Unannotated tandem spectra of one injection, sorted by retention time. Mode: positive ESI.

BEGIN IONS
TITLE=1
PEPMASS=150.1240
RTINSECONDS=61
135.105 999
134.097 534
119.076 229
136.106 207
120.080 129
94.061 121
130.039 108
134.934 108
145.144 106
107.073 98
136.977 98
108.099 92
124.077 88
135.161 45
END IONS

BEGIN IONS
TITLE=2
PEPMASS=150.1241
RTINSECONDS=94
135.105 999
134.097 398
120.081 268
150.127 143
136.108 99
107.075 84
106.064 83
122.017 81
108.078 78
121.087 67
104.010 60
98.974 56
91.055 55
116.930 51
137.144 49
140.929 44
92.897 21
END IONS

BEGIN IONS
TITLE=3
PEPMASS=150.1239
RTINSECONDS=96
135.105 999
134.097 544
116.934 159
120.082 154
106.067 121
132.085 84
94.067 81
136.109 81
93.072 79
96.081 76
89.040 73
110.061 69
END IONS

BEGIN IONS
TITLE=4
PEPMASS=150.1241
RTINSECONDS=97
135.104 999
136.107 237
134.098 229
120.082 194
119.075 147
106.066 127
137.111 106
150.128 106
103.050 102
108.903 89
93.070 86
132.081 84
118.069 80
137.975 65
120.108 43
END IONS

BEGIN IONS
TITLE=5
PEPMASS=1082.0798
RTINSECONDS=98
161.107 999
144.082 871
145.082 300
115.056 177
117.065 164
162.105 156
118.057 153
143.074 150
157.085 145
98.069 128
921.995 126
944.969 117
784.064 112
921.943 109
930.544 106
955.717 104
225.087 101
924.749 90
784.393 79
784.504 74
145.831 68
922.940 63
820.778 57
163.190 52
944.039 52
144.134 49
784.438 46
END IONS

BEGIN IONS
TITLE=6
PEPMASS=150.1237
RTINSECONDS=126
135.105 999
120.079 446
134.098 393
136.108 290
150.127 268
117.070 199
93.079 151
116.930 133
107.069 117
90.977 112
119.074 112
135.845 42
END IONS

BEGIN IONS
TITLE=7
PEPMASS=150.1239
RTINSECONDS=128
135.105 999
134.097 780
120.080 210
136.109 148
94.081 144
124.970 118
106.081 114
106.064 107
93.070 99
94.061 92
116.930 90
122.092 86
119.072 84
100.956 77
113.010 73
117.072 71
128.018 71
92.047 69
110.975 66
138.949 66
142.059 66
END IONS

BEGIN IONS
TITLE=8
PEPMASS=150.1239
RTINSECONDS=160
135.104 999
134.098 564
120.081 260
136.110 183
106.066 176
116.930 104
148.109 95
134.937 91
109.051 84
138.978 81
107.075 72
108.080 72
115.054 69
121.936 60
112.056 51
118.065 47
END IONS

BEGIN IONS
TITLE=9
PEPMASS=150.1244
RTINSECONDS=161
134.099 999
135.104 988
120.080 345
121.084 177
136.109 161
105.056 111
108.078 111
106.974 102
122.101 100
134.948 94
106.064 92
118.920 79
136.839 79
91.054 78
115.057 74
104.010 72
107.071 30
END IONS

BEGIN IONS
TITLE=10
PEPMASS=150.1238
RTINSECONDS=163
135.105 999
134.097 494
120.082 245
136.109 215
93.068 103
108.084 83
116.931 75
117.059 73
133.089 73
119.074 72
134.939 72
122.097 62
118.064 61
116.058 53
END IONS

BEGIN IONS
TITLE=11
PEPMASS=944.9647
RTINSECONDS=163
770.787 999
135.052 723
783.013 683
253.063 552
925.429 526
858.725 434
844.716 381
747.598 223
END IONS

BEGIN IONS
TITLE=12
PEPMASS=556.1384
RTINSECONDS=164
136.063 999
407.245 135
239.170 130
376.904 119
360.844 117
441.428 115
200.089 113
137.067 111
462.869 104
353.106 100
267.122 99
326.939 99
411.832 99
281.098 95
386.191 93
346.107 90
379.897 84
399.877 84
321.199 79
208.078 77
425.063 77
284.085 73
305.158 73
382.368 73
550.396 73
514.193 71
272.884 66
444.889 64
END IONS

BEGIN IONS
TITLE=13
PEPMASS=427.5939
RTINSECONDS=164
136.063 999
112.051 343
326.705 243
394.155 228
422.064 219
239.127 210
332.080 188
309.211 182
315.203 179
125.059 176
116.049 173
297.050 173
293.180 170
346.874 170
394.092 170
129.106 167
366.000 164
121.105 158
315.066 155
368.869 155
243.114 149
421.206 149
425.321 149
119.035 146
173.135 146
234.086 146
257.246 143
289.993 143
END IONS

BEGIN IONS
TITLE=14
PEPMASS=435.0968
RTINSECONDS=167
136.062 999
216.085 352
433.254 241
327.406 238
285.183 222
189.118 209
433.221 209
374.143 203
387.365 200
290.070 193
305.055 187
152.056 181
298.895 181
373.908 181
327.190 178
284.001 174
368.146 174
398.839 174
127.054 171
361.933 171
315.885 168
391.827 168
377.731 165
200.994 162
351.421 162
410.242 159
268.203 155
355.064 152
END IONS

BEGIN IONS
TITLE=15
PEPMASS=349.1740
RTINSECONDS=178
125.035 999
290.912 961
129.104 897
157.108 871
222.896 846
110.074 807
123.119 769
98.060 756
120.080 743
189.050 730
191.100 730
97.100 717
174.098 717
255.738 705
259.040 705
333.197 705
144.065 692
222.145 692
241.110 692
251.072 692
234.119 679
322.217 653
327.086 653
146.093 615
224.119 589
273.095 589
275.091 589
300.998 589
END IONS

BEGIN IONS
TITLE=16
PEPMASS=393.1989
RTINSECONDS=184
149.025 999
184.906 820
296.144 788
129.068 767
139.090 757
329.199 715
167.065 683
136.918 663
321.849 663
234.951 652
127.088 642
272.079 642
157.008 621
167.036 621
104.055 610
144.072 610
256.092 610
268.993 610
272.865 610
284.123 600
98.060 589
286.840 578
120.091 568
134.944 568
179.096 568
181.016 568
197.094 568
221.114 568
END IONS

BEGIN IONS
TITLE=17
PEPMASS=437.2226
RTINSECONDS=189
123.042 999
276.103 709
170.142 691
341.830 674
182.084 666
129.097 640
316.102 606
201.183 563
120.080 538
195.041 538
339.208 538
388.848 521
328.189 512
207.110 504
229.119 504
136.080 495
260.085 495
396.891 495
171.083 486
239.082 486
292.102 486
326.195 478
209.096 469
276.933 469
116.073 461
154.011 461
323.122 461
244.955 452
END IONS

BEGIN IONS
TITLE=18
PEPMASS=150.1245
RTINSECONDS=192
135.106 999
134.097 380
150.128 163
136.108 151
120.081 130
121.083 99
122.044 61
116.938 57
106.063 53
122.098 53
109.097 52
107.078 47
95.077 46
91.055 42
134.939 42
93.070 40
106.038 37
118.069 36
136.972 35
148.111 35
137.154 28
136.897 24
108.083 21
END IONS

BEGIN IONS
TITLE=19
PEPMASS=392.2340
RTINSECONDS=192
343.720 999
334.717 940
298.187 901
362.714 868
149.022 756
320.711 684
297.182 539
324.195 539
257.179 532
243.143 526
335.235 513
254.070 500
371.749 500
265.109 493
222.124 486
144.102 480
336.219 480
364.217 473
120.084 453
341.232 453
305.684 440
335.209 434
250.158 427
326.703 427
358.414 414
112.087 407
198.107 407
228.111 401
END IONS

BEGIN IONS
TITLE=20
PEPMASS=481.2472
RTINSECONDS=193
303.187 999
349.805 999
457.188 999
125.026 915
226.062 915
227.126 915
462.172 902
139.087 874
187.141 874
381.119 874
465.163 874
305.044 860
381.711 860
173.130 846
359.168 846
144.075 832
313.203 818
370.258 818
439.165 818
348.681 804
184.071 791
362.173 791
413.130 791
222.059 763
377.194 763
235.024 749
267.093 749
133.105 735
END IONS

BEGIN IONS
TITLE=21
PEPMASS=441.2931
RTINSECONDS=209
185.167 999
213.162 841
116.071 548
229.155 341
214.160 224
186.166 116
197.119 97
267.946 93
297.905 93
306.115 93
439.194 87
344.314 84
331.112 83
372.363 79
117.078 78
167.152 78
280.045 78
308.233 78
239.860 75
351.142 75
279.116 74
111.009 72
299.987 72
310.203 72
227.178 71
326.874 71
331.213 71
273.111 70
END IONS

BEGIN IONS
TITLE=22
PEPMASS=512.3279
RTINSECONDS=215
284.199 999
171.114 829
143.118 399
229.156 322
285.208 322
116.072 316
227.174 281
394.164 223
341.933 217
239.180 202
240.175 199
96.042 193
432.837 188
170.062 185
353.155 185
376.372 185
197.133 179
240.144 179
384.289 173
172.117 170
456.788 170
144.068 164
288.920 164
382.038 164
437.145 164
110.076 161
130.065 161
141.093 161
END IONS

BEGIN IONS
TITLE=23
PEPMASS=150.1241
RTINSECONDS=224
135.105 999
134.098 496
136.107 343
120.081 278
150.127 263
117.072 108
106.064 97
134.945 77
122.097 64
110.057 55
116.935 54
108.079 52
125.010 46
121.088 45
94.067 40
117.055 40
92.949 37
132.076 35
148.113 35
136.960 28
105.058 26
124.870 26
136.930 25
91.053 22
134.131 22
135.821 20
END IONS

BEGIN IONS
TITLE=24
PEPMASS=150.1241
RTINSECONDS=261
135.105 999
134.098 520
120.083 230
136.110 180
118.068 61
94.063 47
107.071 42
116.938 39
122.101 38
119.070 37
148.115 35
121.085 35
133.071 35
131.086 34
107.086 28
115.050 28
104.011 27
105.058 27
136.963 24
END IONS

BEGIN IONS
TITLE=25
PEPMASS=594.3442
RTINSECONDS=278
576.353 999
104.109 599
558.345 533
577.356 383
559.346 165
360.965 136
558.408 127
565.262 117
113.061 115
518.266 113
578.362 112
443.835 110
121.098 105
369.209 105
506.728 105
199.130 103
317.164 101
560.998 100
277.101 98
105.113 96
295.122 96
467.496 96
477.258 96
480.291 96
555.126 96
374.847 95
433.979 95
575.739 95
END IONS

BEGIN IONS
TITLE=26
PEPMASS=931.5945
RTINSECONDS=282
430.296 999
466.320 919
448.306 562
412.288 468
449.312 247
467.322 246
431.299 162
413.292 155
450.318 99
432.298 96
319.234 64
215.138 56
468.326 55
337.251 52
654.209 50
408.037 49
691.880 47
215.188 45
737.431 42
253.135 41
311.076 41
914.637 41
383.182 40
414.286 40
466.513 38
469.316 37
293.044 35
292.186 34
END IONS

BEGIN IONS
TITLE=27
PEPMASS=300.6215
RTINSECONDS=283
244.128 999
235.129 422
179.104 333
177.026 261
213.106 258
253.141 247
231.144 244
205.066 240
150.077 237
194.085 233
205.092 233
209.115 233
252.117 227
243.118 213
209.136 209
254.200 209
174.992 206
257.936 196
END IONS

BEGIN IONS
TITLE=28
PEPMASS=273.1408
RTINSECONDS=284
244.132 999
182.107 641
226.119 614
128.043 605
253.132 605
159.083 586
216.106 586
127.034 559
197.111 559
220.112 541
131.996 532
175.106 522
206.105 522
224.912 522
190.083 513
234.741 513
187.031 495
119.081 486
123.086 486
255.067 486
142.056 477
222.142 477
END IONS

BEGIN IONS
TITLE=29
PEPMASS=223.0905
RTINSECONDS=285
149.024 999
121.029 260
134.953 168
91.052 163
116.931 158
198.959 143
150.029 140
158.971 138
119.090 135
155.983 135
129.958 123
170.108 113
163.111 110
98.974 108
195.917 108
142.978 105
128.064 100
164.012 95
120.957 90
167.031 90
176.977 88
141.964 85
169.010 58
151.144 48
171.977 48
END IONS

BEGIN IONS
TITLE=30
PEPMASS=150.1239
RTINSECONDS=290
135.105 999
120.081 408
134.098 396
136.108 203
121.088 73
106.066 68
107.072 68
118.070 52
91.058 48
94.063 46
95.075 45
134.067 42
109.085 42
133.087 39
115.056 37
126.018 37
138.090 37
119.072 35
123.097 32
116.066 32
118.933 32
90.976 27
136.914 27
108.093 26
104.049 25
134.939 25
END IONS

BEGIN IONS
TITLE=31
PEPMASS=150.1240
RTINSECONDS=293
135.105 999
134.098 669
120.082 283
150.127 175
136.107 152
122.101 41
121.084 39
108.093 36
132.081 34
107.073 34
135.944 34
108.078 32
118.064 30
115.052 29
119.065 27
134.121 27
116.053 25
136.162 24
110.013 22
END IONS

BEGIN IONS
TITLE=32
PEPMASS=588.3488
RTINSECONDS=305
184.075 999
378.800 227
495.090 224
104.104 202
109.101 192
434.357 183
229.158 179
321.124 170
405.299 170
479.273 170
306.084 166
327.104 166
473.067 166
133.084 163
325.138 163
427.203 163
155.067 160
275.124 160
528.012 157
466.193 154
307.154 150
267.125 147
304.082 144
504.259 144
209.078 141
237.131 141
286.883 141
295.153 141
END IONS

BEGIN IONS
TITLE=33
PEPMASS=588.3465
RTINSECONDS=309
184.076 999
104.107 401
185.078 273
280.041 178
127.074 161
405.302 161
249.114 154
475.065 138
299.081 130
345.282 130
170.051 126
331.268 123
289.227 121
231.014 119
567.058 114
571.378 112
178.104 109
349.281 109
119.089 107
341.193 107
458.832 107
525.258 107
436.828 104
472.860 104
205.089 102
299.105 102
375.303 102
293.163 95
END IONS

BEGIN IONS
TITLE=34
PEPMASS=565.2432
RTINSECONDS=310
439.156 999
441.177 450
209.075 163
439.199 163
307.164 149
239.087 147
195.098 142
249.189 140
410.145 135
265.125 130
284.931 130
152.112 128
277.144 128
323.185 128
352.889 128
481.493 123
565.250 123
293.163 119
549.259 119
147.086 114
136.083 112
279.116 112
328.199 109
341.854 109
414.980 109
108.055 107
185.049 107
213.091 105
END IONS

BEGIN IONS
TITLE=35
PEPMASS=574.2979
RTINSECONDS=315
184.074 999
104.108 604
448.211 343
141.109 175
135.120 155
125.002 144
189.165 137
353.204 135
197.100 130
560.348 128
206.150 123
392.880 123
107.969 121
340.991 121
416.271 119
421.137 119
261.190 117
177.091 115
186.074 112
202.065 112
265.142 108
540.301 108
161.097 105
497.316 105
531.292 105
105.071 103
331.159 103
377.237 103
END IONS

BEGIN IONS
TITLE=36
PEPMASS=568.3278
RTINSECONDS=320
442.246 999
443.249 234
104.106 131
165.026 120
424.994 118
256.051 110
259.130 109
303.205 107
322.117 105
349.995 105
444.302 104
309.170 101
191.075 97
375.195 97
360.229 94
371.086 94
452.503 94
294.170 91
305.034 91
566.336 91
307.170 89
345.157 88
353.230 88
456.155 88
442.182 86
484.311 84
144.065 83
285.013 83
END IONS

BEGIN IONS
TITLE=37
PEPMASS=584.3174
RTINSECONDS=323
184.073 999
104.107 253
525.326 126
298.025 124
237.152 114
198.115 111
371.203 109
268.118 101
123.046 99
155.109 99
245.113 99
391.177 97
185.087 94
141.090 92
265.109 92
220.032 90
353.184 88
412.248 88
105.109 86
349.171 86
566.322 86
301.211 84
237.112 82
405.143 82
158.967 81
584.318 79
327.107 77
223.089 75
END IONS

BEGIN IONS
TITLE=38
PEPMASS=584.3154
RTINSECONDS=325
184.076 999
582.329 221
401.284 209
183.030 198
467.247 184
248.092 175
351.176 175
237.128 164
208.170 161
112.077 159
104.106 156
159.115 153
197.119 153
123.044 150
311.185 150
366.176 150
481.241 150
528.507 147
411.151 144
567.330 139
582.291 136
453.265 130
260.146 127
340.899 127
352.288 127
353.675 127
238.971 125
241.076 125
END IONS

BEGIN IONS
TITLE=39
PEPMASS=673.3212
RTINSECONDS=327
259.206 999
239.180 872
215.181 797
351.254 736
173.136 650
257.190 614
133.102 608
163.060 600
229.196 556
175.150 528
159.118 523
161.135 523
349.241 511
163.148 500
241.195 478
121.102 438
145.050 432
131.087 431
105.070 413
185.137 403
258.194 366
175.114 361
277.217 352
145.101 321
213.166 319
331.228 317
135.116 302
171.118 295
END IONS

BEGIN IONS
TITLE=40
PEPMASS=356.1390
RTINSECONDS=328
156.036 999
228.058 779
276.131 679
275.124 662
147.033 615
194.096 591
293.056 431
219.055 403
237.065 345
313.146 306
315.157 291
95.086 280
131.001 280
279.043 278
133.099 263
261.029 244
237.025 233
199.028 229
314.149 227
277.065 220
121.105 211
311.066 211
217.040 207
173.056 181
167.037 179
161.132 170
132.028 164
149.022 160
END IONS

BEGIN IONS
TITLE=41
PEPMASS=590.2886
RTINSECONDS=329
405.301 999
331.262 275
184.076 245
406.304 203
175.146 145
503.276 124
289.211 123
418.301 116
173.023 110
179.149 109
359.287 109
332.262 103
293.209 100
485.259 100
588.366 93
467.173 92
303.265 88
361.274 85
193.163 82
271.121 82
413.097 78
423.312 74
148.131 72
349.271 72
107.969 70
305.208 70
406.408 70
569.329 70
END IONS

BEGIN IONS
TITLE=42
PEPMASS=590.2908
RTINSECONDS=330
405.304 999
184.074 430
331.268 315
406.305 189
387.290 170
349.273 157
468.259 141
237.116 133
332.263 121
407.314 121
588.370 120
175.152 118
173.022 109
179.144 106
485.261 101
173.088 95
289.215 88
361.283 88
185.078 87
104.109 85
467.199 85
95.091 84
195.046 77
459.856 77
294.231 73
213.969 72
453.103 72
330.768 71
END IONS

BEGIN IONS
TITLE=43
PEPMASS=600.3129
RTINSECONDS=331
184.075 999
290.956 167
391.757 149
422.187 145
541.274 145
137.098 136
282.107 136
373.155 133
123.044 131
433.918 131
249.114 129
249.149 129
474.231 122
312.141 120
325.210 120
352.153 120
565.320 120
597.229 120
281.111 118
179.075 115
278.183 115
104.110 113
226.955 113
261.181 113
488.233 113
186.082 111
223.095 111
367.216 111
END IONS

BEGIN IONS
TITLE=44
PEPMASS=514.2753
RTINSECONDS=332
184.075 999
175.148 211
259.208 172
147.116 145
91.055 134
241.192 125
104.110 121
185.074 112
199.149 107
129.070 102
159.119 101
231.169 101
145.105 96
121.101 78
163.156 78
172.129 77
345.075 73
137.091 72
352.086 71
204.112 70
217.175 70
208.112 66
149.135 64
306.119 64
139.114 63
162.137 63
239.180 63
93.068 61
END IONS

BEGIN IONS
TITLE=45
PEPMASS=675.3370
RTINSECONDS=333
259.209 999
241.197 783
161.133 677
175.149 629
163.061 423
351.255 403
105.072 338
217.197 287
189.127 255
159.118 246
107.085 240
231.209 234
352.257 218
185.130 216
163.113 215
145.051 210
242.195 209
147.118 207
260.209 201
173.133 192
171.118 184
135.119 173
177.160 173
109.100 161
673.343 158
199.149 155
277.222 155
95.086 151
END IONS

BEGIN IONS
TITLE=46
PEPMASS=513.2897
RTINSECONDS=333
184.076 999
175.151 394
259.210 375
133.102 357
149.134 293
161.132 289
260.212 270
241.194 269
117.072 256
147.118 252
173.134 240
185.134 230
159.115 222
145.104 218
352.261 212
135.118 208
171.119 208
163.149 202
215.177 200
137.097 184
242.192 180
122.106 168
277.148 161
109.104 159
232.181 157
135.083 143
221.161 141
371.147 137
END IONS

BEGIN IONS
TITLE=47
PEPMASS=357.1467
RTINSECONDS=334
293.055 999
276.131 692
219.051 644
156.039 580
147.033 565
228.058 456
186.096 454
315.160 446
311.068 416
161.132 390
131.004 370
195.101 342
182.035 307
203.022 264
217.042 261
219.028 251
149.135 238
149.032 215
170.033 195
226.901 193
167.088 185
298.177 183
98.978 177
277.139 172
141.022 165
245.039 165
253.079 165
280.118 157
END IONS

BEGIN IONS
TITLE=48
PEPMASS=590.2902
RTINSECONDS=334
405.301 999
503.278 979
485.267 728
331.264 662
468.256 582
406.297 563
184.075 447
387.286 339
418.297 318
173.023 310
423.311 234
106.052 224
332.265 224
504.286 221
147.120 203
168.006 194
407.301 182
135.122 171
289.215 165
167.147 158
263.208 155
260.055 134
145.100 118
217.173 110
104.108 108
419.293 103
214.055 98
243.040 98
END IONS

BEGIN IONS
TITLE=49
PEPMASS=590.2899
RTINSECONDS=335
184.074 999
405.299 501
104.107 376
485.266 370
588.360 308
503.278 235
331.268 198
387.293 167
504.280 141
175.150 140
406.304 135
486.277 115
106.054 114
570.362 114
260.052 113
509.293 110
468.261 109
179.146 102
131.085 99
418.298 99
423.300 93
374.310 81
173.018 78
487.271 75
467.350 72
295.191 70
333.275 70
569.093 68
END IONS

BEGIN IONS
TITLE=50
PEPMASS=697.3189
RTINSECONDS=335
129.054 999
213.132 957
569.284 957
628.367 900
133.103 887
249.114 858
129.104 830
326.928 830
239.118 802
417.189 774
695.321 774
325.106 746
390.242 732
463.859 717
661.099 717
445.838 647
446.767 633
392.194 619
419.224 619
573.588 619
362.180 605
423.198 605
444.352 605
227.144 591
109.074 577
294.070 577
530.164 577
571.283 577
END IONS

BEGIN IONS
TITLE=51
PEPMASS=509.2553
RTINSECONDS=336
230.990 999
193.083 969
352.157 969
219.094 954
201.169 910
290.322 910
276.132 895
220.939 850
251.126 850
454.184 850
397.838 835
179.099 820
278.083 805
462.347 805
176.974 790
194.008 790
379.171 790
334.940 775
419.326 775
312.236 760
399.177 760
407.217 760
425.231 760
104.108 746
135.002 746
203.104 746
231.980 746
293.163 746
END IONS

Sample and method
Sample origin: Acropora yongei
Mass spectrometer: maXis
Study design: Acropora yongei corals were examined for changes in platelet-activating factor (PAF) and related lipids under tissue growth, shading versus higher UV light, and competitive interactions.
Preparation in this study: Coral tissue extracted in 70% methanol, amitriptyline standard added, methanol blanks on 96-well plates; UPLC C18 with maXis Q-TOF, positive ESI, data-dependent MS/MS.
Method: C18 UPLC, positive ESI, maXis Q-TOF
Extract: 70% methanol
Material: coral tissue extract
Data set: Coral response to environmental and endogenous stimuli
